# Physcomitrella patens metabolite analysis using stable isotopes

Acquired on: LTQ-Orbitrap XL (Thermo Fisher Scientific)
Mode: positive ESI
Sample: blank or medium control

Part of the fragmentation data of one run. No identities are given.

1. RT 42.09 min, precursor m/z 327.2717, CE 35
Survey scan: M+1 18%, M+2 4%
<pre>
(129.0912,45)
(186.2001,130)
(213.1797,49)
(227.1608,39)
(249.1967,143)
(251.0239,54)
(281.0408,40)
(291.2609,51)
(309.3029,1000)
(327.2749,76)
</pre>

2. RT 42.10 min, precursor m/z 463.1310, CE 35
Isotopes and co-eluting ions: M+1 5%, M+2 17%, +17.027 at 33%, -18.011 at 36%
<pre>
(194.0165,132)
(195.0526,70)
(265.1508,73)
(370.9601,98)
(398.9666,76)
(400.0270,91)
(417.4720,81)
(421.7133,84)
(422.3713,339)
(427.1060,149)
(439.2596,96)
(440.2909,71)
(444.8947,1000)
(445.9644,191)
</pre>

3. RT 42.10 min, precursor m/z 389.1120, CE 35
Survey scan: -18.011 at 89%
<pre>
(134.9796,33)
(137.1117,51)
(149.0816,157)
(166.9139,60)
(223.0631,62)
(297.0183,1000)
(325.3944,72)
(330.3070,55)
(343.0136,68)
(353.3048,43)
(370.9245,336)
(371.9685,44)
(380.3005,35)
</pre>

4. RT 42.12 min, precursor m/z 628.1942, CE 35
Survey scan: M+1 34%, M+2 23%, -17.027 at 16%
<pre>
(191.1660,45)
(207.1641,210)
(223.0439,380)
(225.1046,43)
(296.9600,36)
(355.0989,186)
(370.9213,1000)
(388.7021,73)
(444.8977,382)
(591.7537,63)
(592.8128,351)
(608.2005,32)
(609.0604,58)
(610.0483,164)
</pre>

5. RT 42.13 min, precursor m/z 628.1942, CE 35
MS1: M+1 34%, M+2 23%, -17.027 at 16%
<pre>
(222.8806,115)
(224.0297,112)
(355.0779,190)
(356.1638,198)
(370.9830,594)
(371.9752,667)
(445.7723,518)
(547.3742,84)
(565.2197,98)
(571.2779,106)
(583.4847,89)
(593.5208,1000)
(610.0942,399)
(611.1285,312)
</pre>

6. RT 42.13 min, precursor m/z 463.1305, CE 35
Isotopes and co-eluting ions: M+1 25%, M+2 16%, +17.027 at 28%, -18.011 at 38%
<pre>
(194.0893,261)
(195.0922,151)
(210.0858,164)
(297.0651,167)
(371.0713,428)
(399.0347,189)
(416.9236,152)
(422.1851,1000)
(426.2496,332)
(427.1382,255)
(429.3642,188)
(430.9298,182)
(444.7284,833)
(445.3934,652)
</pre>

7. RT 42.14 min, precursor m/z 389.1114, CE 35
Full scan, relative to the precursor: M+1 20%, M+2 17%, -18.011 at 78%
<pre>
(134.9611,43)
(136.9911,98)
(149.1323,134)
(166.9441,101)
(223.1080,46)
(281.2567,42)
(297.0248,1000)
(325.1936,41)
(326.1298,41)
(343.1196,50)
(353.1385,52)
(370.4289,58)
(371.1207,232)
(371.9767,47)
</pre>

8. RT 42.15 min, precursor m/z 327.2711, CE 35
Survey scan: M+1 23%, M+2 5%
<pre>
(213.1673,32)
(227.2260,34)
(249.2135,145)
(250.9271,39)
(291.0485,39)
(309.2114,1000)
</pre>

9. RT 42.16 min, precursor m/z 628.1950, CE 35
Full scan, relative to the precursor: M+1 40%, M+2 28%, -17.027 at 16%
<pre>
(191.0852,64)
(207.0300,180)
(223.0314,403)
(224.9688,39)
(355.1326,232)
(370.9857,1000)
(388.6684,40)
(444.8961,390)
(591.7260,53)
(592.6451,423)
(608.9664,75)
(610.1594,114)
</pre>

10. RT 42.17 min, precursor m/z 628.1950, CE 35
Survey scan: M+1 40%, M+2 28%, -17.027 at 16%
<pre>
(223.0594,358)
(224.1905,145)
(355.1162,233)
(356.1349,322)
(370.9540,612)
(372.0163,1000)
(445.0400,380)
(446.0872,750)
(540.8410,153)
(565.1058,166)
(593.3575,493)
(594.0426,388)
(611.1161,546)
(620.0580,184)
</pre>

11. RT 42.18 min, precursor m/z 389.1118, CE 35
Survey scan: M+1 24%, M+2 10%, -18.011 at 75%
<pre>
(135.1261,49)
(137.0829,77)
(149.1548,107)
(152.9113,30)
(222.9665,60)
(281.1088,40)
(296.9678,1000)
(325.1434,41)
(325.7780,30)
(342.9140,69)
(344.2167,33)
(345.0667,52)
(370.4452,85)
(371.0611,271)
</pre>

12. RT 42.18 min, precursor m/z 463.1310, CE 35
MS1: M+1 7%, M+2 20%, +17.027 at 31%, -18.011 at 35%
<pre>
(193.1026,105)
(194.0869,105)
(194.9951,52)
(207.8867,49)
(400.2506,69)
(405.0208,126)
(413.3034,53)
(416.8676,222)
(422.1980,488)
(427.1160,150)
(438.4662,50)
(439.2278,57)
(445.1972,1000)
(447.7835,57)
</pre>
